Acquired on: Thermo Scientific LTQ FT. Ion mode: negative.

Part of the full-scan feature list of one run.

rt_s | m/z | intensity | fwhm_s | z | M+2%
991 | 446.021 | 1.1e3 | 19 | - | -
991 | 533.120 | 9.7e2 | 11 | - | -
991 | 292.042 | 8.1e2 | 19 | - | -
991 | 158.082 | 8.0e2 | 16 | - | -
994 | 447.115 | 2.5e3 | 16 | - | -
994 | 834.306 | 1.7e3 | 11 | - | -
994 | 337.114 | 8.7e2 | 18 | - | -
997 | 668.254 | 1.9e3 | 458 | - | -
1004 | 685.146 | 5.6e3 | 15 | 1 | 54
1004 | 579.168 | 5.3e3 | 15 | 1 | -
1004 | 792.305 | 4.2e3 | 15 | 1 | -
1004 | 887.394 | 3.6e3 | 10 | - | -
1004 | 573.152 | 3.6e3 | 15 | - | -
1004 | 479.170 | 3.2e3 | 15 | - | -
1004 | 465.175 | 2.3e3 | 15 | - | -
1004 | 501.152 | 2.0e3 | 12 | - | -
1004 | 1030.403 | 2.0e3 | 13 | - | -
1004 | 527.155 | 1.8e3 | 15 | - | -
1004 | 641.140 | 1.6e3 | 15 | - | -
1004 | 814.286 | 1.5e3 | 12 | - | -
1004 | 539.181 | 1.3e3 | 12 | - | -
1004 | 667.155 | 1.1e3 | 10 | - | -
1004 | 489.199 | 1.0e3 | 10 | - | -
1004 | 525.118 | 1.0e3 | 15 | - | -
1004 | 366.113 | 7.8e2 | 33 | - | -
1007 | 593.174 | 3.1e3 | 15 | - | -
1007 | 647.184 | 2.0e3 | 10 | - | -
1007 | 271.167 | 1.4e3 | 13 | - | -
1007 | 1178.434 | 9.4e2 | 52 | - | -
1009 | 647.285 | 1.6e3 | 10 | - | -
1012 | 409.076 | 2.1e3 | 13 | - | -
1012 | 561.059 | 2.1e3 | 15 | - | -
1012 | 455.082 | 1.7e3 | 10 | - | -
1012 | 690.200 | 1.4e3 | 10 | - | -
1012 | 387.094 | 1.3e3 | 13 | - | -
1012 | 563.056 | 1.1e3 | 13 | - | -
1012 | 545.179 | 8.1e2 | 11 | - | -
1015 | 355.032 | 8.5e2 | 18 | - | -
1015 | 433.136 | 7.9e2 | 47 | - | -
1017 | 343.104 | 2.1e3 | 23 | - | -
1017 | 527.235 | 9.4e2 | 23 | - | -
1017 | 543.195 | 8.1e2 | 15 | - | -
1020 | 339.058 | 5.6e3 | 20 | 1 | -
1020 | 552.193 | 5.5e3 | 20 | 1 | -
1020 | 445.035 | 5.3e3 | 20 | 1 | 71
1020 | 817.482 | 3.3e3 | 18 | 1 | -
1020 | 405.177 | 2.7e3 | 18 | - | -
1020 | 703.235 | 2.3e3 | 12 | - | -
1020 | 491.126 | 2.0e3 | 15 | - | -
1020 | 513.022 | 1.8e3 | 23 | - | -
1020 | 299.071 | 1.7e3 | 20 | - | -
1020 | 447.188 | 1.7e3 | 15 | - | -
1020 | 287.044 | 1.5e3 | 20 | - | -
1020 | 446.181 | 1.3e3 | 10 | - | -
1020 | 649.126 | 1.2e3 | 20 | - | -
1020 | 515.020 | 1.2e3 | 20 | - | -
1020 | 387.130 | 1.0e3 | 18 | - | -
1020 | 627.143 | 1.0e3 | 15 | - | -
1020 | 671.108 | 9.6e2 | 10 | - | -
1020 | 565.131 | 9.5e2 | 15 | - | -
1020 | 469.016 | 8.6e2 | 18 | - | -
1020 | 287.035 | 7.3e2 | 15 | - | -
1022 | 545.150 | 7.8e3 | 18 | 1 | -
1022 | 635.247 | 7.2e3 | 12 | 1 | -
1022 | 429.155 | 6.9e3 | 15 | 1 | 105
1022 | 651.127 | 6.4e3 | 15 | 1 | 61
1022 | 423.053 | 5.5e3 | 20 | 1 | 54
1022 | 333.041 | 5.3e3 | 20 | 1 | -
1022 | 1033.415 | 2.9e3 | 18 | 1 | -
1022 | 574.176 | 2.9e3 | 20 | - | -
1022 | 467.133 | 2.5e3 | 12 | - | -
1022 | 497.143 | 2.5e3 | 15 | - | -
1022 | 401.029 | 2.2e3 | 20 | - | -
1022 | 780.267 | 1.9e3 | 18 | 1 | -
1022 | 471.173 | 1.6e3 | 23 | - | -
1022 | 613.137 | 1.6e3 | 15 | - | -
1022 | 611.263 | 1.6e3 | 12 | - | -
1022 | 407.046 | 1.4e3 | 20 | - | -
1022 | 345.120 | 1.4e3 | 18 | - | -
1022 | 607.121 | 1.3e3 | 10 | - | -
1022 | 451.219 | 1.3e3 | 10 | - | -
1022 | 509.002 | 1.2e3 | 18 | - | -
1022 | 1303.777 | 1.1e3 | 18 | 1 | -
1022 | 559.114 | 9.9e2 | 15 | - | -
1022 | 261.042 | 9.4e2 | 15 | - | -
1022 | 642.163 | 9.0e2 | 23 | - | -
1022 | 633.247 | 8.5e2 | 10 | - | -
1022 | 719.115 | 8.0e2 | 15 | - | -
1022 | 443.150 | 7.9e2 | 15 | - | -
1025 | 367.151 | 2.7e3 | 15 | - | -
1025 | 507.005 | 1.5e3 | 18 | - | -
1025 | 349.013 | 8.3e2 | 23 | - | -
1025 | 435.139 | 7.9e2 | 10 | - | -
1027 | 160.957 | 4.3e3 | 148 | - | -
1027 | 515.141 | 4.0e3 | 12 | - | -
1027 | 321.146 | 2.7e3 | 15 | - | -
1027 | 406.061 | 1.1e3 | 319 | - | -
1030 | 1321.656 | 1.3e3 | 88 | - | -
1030 | 672.247 | 9.0e2 | 11 | - | -
1032 | 371.099 | 9.9e3 | 16 | 1 | -
1032 | 549.220 | 4.1e3 | 21 | 1 | -
1032 | 391.123 | 2.4e3 | 16 | - | -
1032 | 353.049 | 1.9e3 | 13 | - | -
1032 | 728.275 | 1.6e3 | 503 | - | -
1032 | 439.086 | 1.6e3 | 11 | - | -
1032 | 329.088 | 1.5e3 | 16 | - | -
1032 | 565.087 | 8.9e2 | 11 | - | -
1035 | 1052.296 | 7.5e2 | 153 | - | -
1040 | 390.177 | 2.2e3 | 34 | - | -
1043 | 375.128 | 9.7e2 | 14 | - | -
1043 | 397.162 | 8.7e2 | 19 | - | -
1046 | 436.219 | 4.2e3 | 19 | 1 | -
1046 | 307.140 | 4.0e3 | 14 | - | -
1046 | 162.954 | 2.8e3 | 48 | - | -
1046 | 327.109 | 1.9e3 | 14 | - | -
1046 | 373.114 | 1.3e3 | 22 | - | -
1046 | 552.066 | 8.3e2 | 113 | - | -
1049 | 395.193 | 3.7e3 | 17 | - | -
1049 | 425.167 | 1.3e3 | 11 | - | -
1049 | 795.371 | 1.0e3 | 52 | - | -
1049 | 349.187 | 9.6e2 | 17 | - | -
1051 | 405.177 | 2.1e3 | 19 | - | -
1051 | 416.204 | 1.9e3 | 16 | - | -
1054 | 299.077 | 3.1e3 | 17 | - | -
1054 | 310.931 | 1.2e3 | 125 | - | -
1054 | 367.065 | 7.5e2 | 17 | - | -
1057 | 316.948 | 1.4e3 | 514 | - | -
1057 | 530.899 | 1.1e3 | 73 | - | -
1057 | 1178.436 | 8.7e2 | 30 | - | -
1060 | 364.893 | 7.6e2 | 30 | - | -
1062 | 401.109 | 2.7e3 | 61 | 1 | -
1062 | 403.125 | 1.0e3 | 14 | - | -
1065 | 491.141 | 7.4e3 | 14 | 1 | -
1065 | 447.188 | 3.6e3 | 14 | - | -
1065 | 387.130 | 3.3e3 | 14 | - | -
1065 | 537.199 | 2.5e3 | 14 | - | -
1065 | 559.129 | 1.6e3 | 14 | - | -
1065 | 409.172 | 1.1e3 | 17 | - | -
1065 | 665.107 | 9.2e2 | 14 | - | -
1065 | 445.136 | 8.7e2 | 22 | - | -
1068 | 850.301 | 3.6e3 | 64 | 1 | 12
1068 | 556.089 | 1.6e3 | 11 | - | -
1068 | 583.205 | 1.3e3 | 14 | - | -
1068 | 355.104 | 1.2e3 | 52 | - | -
1068 | 357.119 | 9.7e2 | 17 | - | -
1068 | 528.902 | 7.9e2 | 39 | - | -
1068 | 424.922 | 7.4e2 | 130 | - | -
1071 | 593.246 | 3.3e3 | 17 | 1 | -
1071 | 293.124 | 2.1e3 | 22 | - | -
1071 | 658.043 | 9.0e2 | 121 | 1 | -
1074 | 425.167 | 4.5e3 | 17 | 1 | -
1074 | 585.205 | 2.1e3 | 14 | - | -
1074 | 278.918 | 1.1e3 | 157 | - | -
1074 | 673.220 | 1.0e3 | 16 | - | -
1074 | 1011.304 | 9.7e2 | 123 | - | -
1074 | 493.155 | 9.4e2 | 11 | - | -
1074 | 461.167 | 9.0e2 | 55 | - | -
1074 | 600.100 | 7.4e2 | 17 | - | -
1076 | 266.965 | 4.1e3 | 1132 | - | -
1076 | 341.088 | 2.1e3 | 76 | - | -
1076 | 771.201 | 1.4e3 | 58 | 1 | -
1076 | 567.045 | 1.1e3 | 76 | - | -
1076 | 572.066 | 8.5e2 | 176 | - | -
1079 | 325.093 | 8.3e3 | 71 | 1 | -
1079 | 545.063 | 2.3e3 | 60 | 1 | -
1079 | 361.070 | 7.9e2 | 60 | - | -
1082 | 436.219 | 8.2e3 | 16 | 1 | -
1082 | 393.081 | 3.9e3 | 63 | 1 | -
1082 | 477.162 | 1.8e3 | 16 | - | -
1082 | 501.123 | 1.3e3 | 14 | - | -
1082 | 504.207 | 1.1e3 | 11 | - | -
1082 | 661.385 | 1.0e3 | 108 | - | -
1082 | 529.157 | 9.6e2 | 44 | - | -
1082 | 461.068 | 8.5e2 | 65 | - | -
1084 | 433.136 | 5.2e3 | 16 | 1 | -
1084 | 817.207 | 1.5e3 | 58 | 1 | -
1084 | 607.100 | 9.8e2 | 14 | - | -
1084 | 222.765 | 9.6e2 | 92 | - | -
1087 | 389.182 | 1.6e3 | 14 | - | -
1090 | 547.061 | 1.2e3 | 52 | - | -
1090 | 1137.665 | 9.8e2 | 203 | - | -
1093 | 457.193 | 1.3e3 | 16 | - | -
1093 | 595.168 | 1.0e3 | 40 | - | -
1095 | 345.119 | 4.1e3 | 22 | - | -
1095 | 888.278 | 2.6e3 | 14 | - | -
1095 | 411.092 | 1.9e3 | 14 | - | -
1095 | 449.203 | 1.0e3 | 19 | - | -
1095 | 692.214 | 8.4e2 | 11 | - | -
1098 | 343.104 | 9.1e3 | 16 | 1 | -
1098 | 563.074 | 1.0e3 | 11 | - | -
1098 | 736.277 | 9.8e2 | 43 | - | -
1098 | 591.058 | 9.3e2 | 115 | - | -
1101 | 447.151 | 4.3e3 | 58 | 1 | -
1101 | 455.154 | 2.9e3 | 72 | - | -
1101 | 674.204 | 1.9e3 | 60 | - | -
1101 | 290.944 | 1.3e3 | 150 | - | -
1101 | 850.301 | 9.9e2 | 11 | - | -
1101 | 405.177 | 8.5e2 | 37 | - | -
1103 | 607.137 | 1.4e3 | 66 | - | -
1103 | 535.146 | 1.1e3 | 13 | - | -
1106 | 593.246 | 3.6e3 | 19 | - | -
1106 | 425.167 | 1.8e3 | 16 | - | -
1106 | 677.270 | 9.8e2 | 11 | - | -
1106 | 1365.976 | 7.6e2 | 78 | - | -
1109 | 549.220 | 5.8e3 | 16 | 1 | -
1109 | 367.151 | 1.7e3 | 19 | - | -
1109 | 962.501 | 8.2e2 | 48 | - | -
1109 | 617.209 | 7.7e2 | 13 | - | -
1109 | 523.142 | 7.6e2 | 32 | - | -
1111 | 388.170 | 3.4e3 | 66 | - | -
1111 | 363.166 | 1.2e3 | 13 | - | -
1114 | 489.162 | 2.2e3 | 13 | - | -
1114 | 314.950 | 1.5e3 | 492 | - | -
1114 | 609.205 | 1.3e3 | 13 | - | -
1114 | 1101.692 | 9.2e2 | 64 | - | -
1114 | 477.162 | 8.1e2 | 11 | - | -
1117 | 563.162 | 1.5e3 | 19 | - | -
1119 | 293.124 | 2.5e3 | 19 | - | -
1119 | 179.056 | 9.0e2 | 31 | - | -
1119 | 517.157 | 8.9e2 | 19 | - | -
1119 | 417.104 | 8.8e2 | 21 | - | -
1119 | 629.119 | 7.9e2 | 69 | - | -
1122 | 834.305 | 8.9e2 | 11 | - | -
1125 | 416.908 | 1.6e3 | 434 | - | -
1125 | 546.048 | 1.2e3 | 44 | - | -
1125 | 463.147 | 8.5e2 | 49 | - | -
1127 | 395.193 | 7.5e3 | 16 | 1 | -
1127 | 461.131 | 4.1e3 | 18 | - | -
1127 | 507.136 | 3.4e3 | 16 | 1 | -
1127 | 463.181 | 1.5e3 | 13 | - | -
1127 | 569.157 | 1.0e3 | 13 | - | -
1127 | 836.362 | 1.0e3 | 41 | - | -
1127 | 345.120 | 8.2e2 | 18 | - | -
1130 | 160.957 | 5.0e3 | 99 | - | -
1130 | 455.098 | 2.3e3 | 13 | - | -
1130 | 759.238 | 1.3e3 | 18 | - | -
1132 | 219.966 | 2.3e3 | 461 | - | -
1132 | 652.026 | 7.5e2 | 21 | - | -
1135 | 348.920 | 3.6e3 | 513 | - | -
1135 | 475.147 | 2.8e3 | 15 | - | -
1135 | 435.012 | 7.6e2 | 15 | - | -
1135 | 789.355 | 7.5e2 | 52 | - | -
1138 | 817.208 | 8.1e3 | 13 | 1 | -
1138 | 771.201 | 7.5e3 | 13 | 1 | 11
1138 | 1320.659 | 9.8e2 | 170 | - | -
1138 | 585.344 | 9.1e2 | 143 | - | -
1140 | 355.104 | 6.8e3 | 13 | 1 | -
1140 | 575.075 | 2.1e3 | 13 | - | -
1140 | 423.092 | 2.0e3 | 13 | - | -
1140 | 403.125 | 1.9e3 | 13 | - | -
1140 | 357.120 | 1.8e3 | 13 | - | -
1140 | 517.157 | 1.4e3 | 18 | - | -
1140 | 516.094 | 1.2e3 | 13 | - | -
1140 | 704.217 | 1.1e3 | 10 | - | -
1140 | 797.252 | 8.1e2 | 66 | - | -
1143 | 469.097 | 2.0e3 | 13 | - | -
1143 | 537.199 | 1.6e3 | 47 | - | -
1143 | 709.202 | 1.3e3 | 13 | - | -
1143 | 577.072 | 1.2e3 | 13 | - | -
1145 | 593.246 | 5.4e3 | 15 | 1 | -
1145 | 730.266 | 2.2e3 | 57 | - | -
1145 | 911.248 | 8.4e2 | 62 | - | -
1148 | 461.167 | 4.0e3 | 16 | - | -
1148 | 222.956 | 2.9e3 | 420 | - | -
1148 | 431.120 | 2.3e3 | 56 | - | -
1148 | 437.042 | 1.5e3 | 43 | - | -
1148 | 650.370 | 8.2e2 | 29 | - | -
1150 | 967.488 | 1.7e3 | 61 | - | -
1150 | 471.172 | 1.3e3 | 30 | - | -
1150 | 593.174 | 8.7e2 | 11 | - | -
1150 | 355.096 | 8.5e2 | 45 | - | -
1152 | 575.055 | 5.9e3 | 73 | - | -
1152 | 729.262 | 5.2e3 | 64 | - | -
1152 | 529.157 | 3.1e3 | 11 | - | -
1152 | 583.204 | 2.5e3 | 49 | 1 | -
1152 | 333.119 | 1.7e3 | 24 | - | -
1152 | 635.032 | 1.5e3 | 17 | - | -
1152 | 657.011 | 1.2e3 | 66 | - | -
1152 | 454.996 | 1.1e3 | 21 | - | -
1152 | 571.168 | 7.8e2 | 22 | - | -
1152 | 599.032 | 7.5e2 | 24 | - | -
1154 | 702.199 | 8.6e3 | 73 | 1 | -
1154 | 461.068 | 4.4e3 | 20 | - | -
1154 | 725.183 | 1.4e3 | 37 | - | -
1154 | 612.225 | 1.3e3 | 20 | - | -
1154 | 409.045 | 1.2e3 | 8 | - | -
1154 | 405.019 | 1.1e3 | 8 | - | -
1154 | 400.097 | 1.1e3 | 53 | - | -
1154 | 734.225 | 1.0e3 | 45 | - | -
1154 | 1165.992 | 8.8e2 | 46 | - | -
1154 | 438.065 | 8.0e2 | 17 | - | -
1157 | 701.171 | 8.5e3 | 17 | - | -
1157 | 309.119 | 7.8e3 | 20 | 1 | -
1157 | 673.176 | 6.5e3 | 13 | - | -
1157 | 567.045 | 6.0e3 | 17 | 1 | 69
1157 | 455.051 | 3.9e3 | 15 | - | -
1157 | 483.046 | 3.7e3 | 78 | - | -
1157 | 549.219 | 3.2e3 | 13 | - | -
1157 | 589.215 | 2.4e3 | 10 | - | -
1157 | 383.052 | 2.3e3 | 13 | - | -
1157 | 939.492 | 2.1e3 | 15 | - | -
1157 | 423.061 | 1.8e3 | 50 | - | -
1157 | 409.055 | 1.8e3 | 15 | - | -
1157 | 377.107 | 1.8e3 | 20 | - | -
1157 | 347.075 | 1.7e3 | 17 | - | -
1157 | 274.166 | 1.7e3 | 17 | - | -
1157 | 485.081 | 1.6e3 | 22 | - | -
1157 | 1155.426 | 1.6e3 | 13 | - | -
1157 | 663.028 | 1.4e3 | 81 | - | -
1157 | 363.067 | 1.3e3 | 8 | - | -
1159 | 361.070 | 4.7e3 | 17 | - | -
1159 | 207.060 | 4.6e3 | 548 | - | -
1159 | 351.130 | 4.0e3 | 15 | - | -
1159 | 1349.135 | 3.5e3 | 10 | - | -
1159 | 1348.804 | 3.1e3 | 10 | 1 | -
1159 | 696.186 | 2.7e3 | 22 | - | -
1159 | 1348.467 | 2.6e3 | 10 | 1 | -
1159 | 551.034 | 1.8e3 | 76 | - | -
1159 | 1333.134 | 1.8e3 | 10 | - | -
1159 | 617.210 | 1.6e3 | 15 | - | -
1159 | 523.039 | 1.6e3 | 17 | - | -
1159 | 483.084 | 1.4e3 | 20 | - | -
1159 | 741.163 | 1.4e3 | 13 | - | -
1159 | 529.055 | 1.3e3 | 17 | - | -
1159 | 389.182 | 1.1e3 | 30 | - | -
1159 | 351.073 | 1.1e3 | 81 | - | -
1159 | 407.018 | 1.1e3 | 8 | - | -
1161 | 707.184 | 1.0e4 | 48 | 1 | -
1161 | 713.268 | 6.4e3 | 13 | 1 | -
1161 | 389.065 | 2.2e3 | 78 | - | -
1161 | 1333.467 | 1.7e3 | 8 | - | -
1161 | 385.115 | 1.4e3 | 64 | - | -
1161 | 1333.795 | 1.4e3 | 8 | - | -
1161 | 557.051 | 1.4e3 | 41 | - | -
1163 | 399.094 | 6.1e3 | 60 | - | -
1163 | 735.250 | 2.4e3 | 13 | - | -
1163 | 730.169 | 1.4e3 | 32 | - | -
1163 | 435.012 | 1.3e3 | 25 | - | -
1163 | 484.050 | 9.1e2 | 60 | - | -
1163 | 391.062 | 7.3e2 | 58 | - | -
1165 | 595.040 | 6.3e3 | 78 | 1 | 67
1165 | 724.181 | 3.6e3 | 79 | - | -
1165 | 574.062 | 2.7e3 | 58 | - | -
1165 | 727.247 | 1.8e3 | 15 | - | -
1165 | 563.162 | 1.5e3 | 12 | - | -
1165 | 415.125 | 1.4e3 | 19 | - | -
1165 | 437.107 | 1.2e3 | 15 | - | -
1165 | 665.025 | 1.1e3 | 58 | - | -
1165 | 968.492 | 9.4e2 | 58 | - | -
1167 | 489.063 | 4.1e3 | 81 | - | -
1167 | 411.047 | 2.5e3 | 68 | - | -
1167 | 835.358 | 2.0e3 | 556 | - | -
1167 | 695.185 | 1.7e3 | 13 | - | -
1167 | 369.120 | 1.6e3 | 17 | - | -
1167 | 437.049 | 1.5e3 | 17 | - | -
1167 | 576.059 | 1.5e3 | 63 | - | -
1167 | 725.000 | 1.3e3 | 15 | - | -
1167 | 911.251 | 1.1e3 | 17 | - | -
1169 | 341.088 | 9.6e3 | 15 | - | -
1169 | 607.136 | 8.6e3 | 17 | 1 | 58
1169 | 775.341 | 7.0e3 | 13 | 1 | -
1169 | 736.277 | 5.2e3 | 19 | 1 | -
1169 | 629.119 | 4.4e3 | 15 | 1 | 68
1169 | 523.142 | 4.0e3 | 19 | - | -
1169 | 729.166 | 3.4e3 | 48 | - | -
1169 | 595.168 | 3.2e3 | 15 | - | -
1169 | 517.124 | 2.9e3 | 17 | - | -
1169 | 758.261 | 2.2e3 | 21 | - | -
1169 | 443.058 | 2.2e3 | 76 | - | -
1169 | 207.051 | 1.4e3 | 81 | - | -
1169 | 409.076 | 1.2e3 | 11 | - | -
1169 | 619.021 | 1.1e3 | 58 | - | -
1169 | 413.044 | 1.0e3 | 28 | - | -
1169 | 456.994 | 8.8e2 | 44 | - | -
1169 | 433.171 | 8.4e2 | 38 | - | -
1171 | 763.245 | 6.1e3 | 17 | 1 | -
1171 | 789.321 | 5.3e3 | 13 | 1 | -
1171 | 797.323 | 2.5e3 | 13 | - | -
1171 | 376.073 | 2.1e3 | 60 | - | -
1171 | 215.140 | 1.9e3 | 19 | - | -
1171 | 445.126 | 1.7e3 | 13 | - | -
1171 | 585.113 | 1.5e3 | 17 | - | -
1171 | 857.311 | 1.1e3 | 28 | - | -
1171 | 471.127 | 1.1e3 | 17 | - | -
1171 | 409.148 | 1.0e3 | 10 | - | -
1171 | 591.130 | 9.5e2 | 17 | - | -
1171 | 697.106 | 8.1e2 | 22 | - | -
1171 | 572.199 | 8.0e2 | 34 | - | -
1173 | 621.116 | 8.5e3 | 17 | 1 | 54
1173 | 755.242 | 7.7e3 | 15 | 1 | -
1173 | 437.122 | 2.9e3 | 15 | - | -
1173 | 577.110 | 2.0e3 | 10 | - | -
1173 | 577.051 | 1.2e3 | 22 | - | -
1173 | 1165.994 | 1.1e3 | 35 | - | -
1173 | 709.190 | 9.7e2 | 28 | - | -
1173 | 387.130 | 8.3e2 | 8 | - | -
1175 | 750.257 | 3.5e3 | 15 | 1 | -
1175 | 365.182 | 2.5e3 | 15 | - | -
1175 | 689.104 | 1.6e3 | 15 | - | -
1175 | 192.059 | 1.3e3 | 42 | - | -
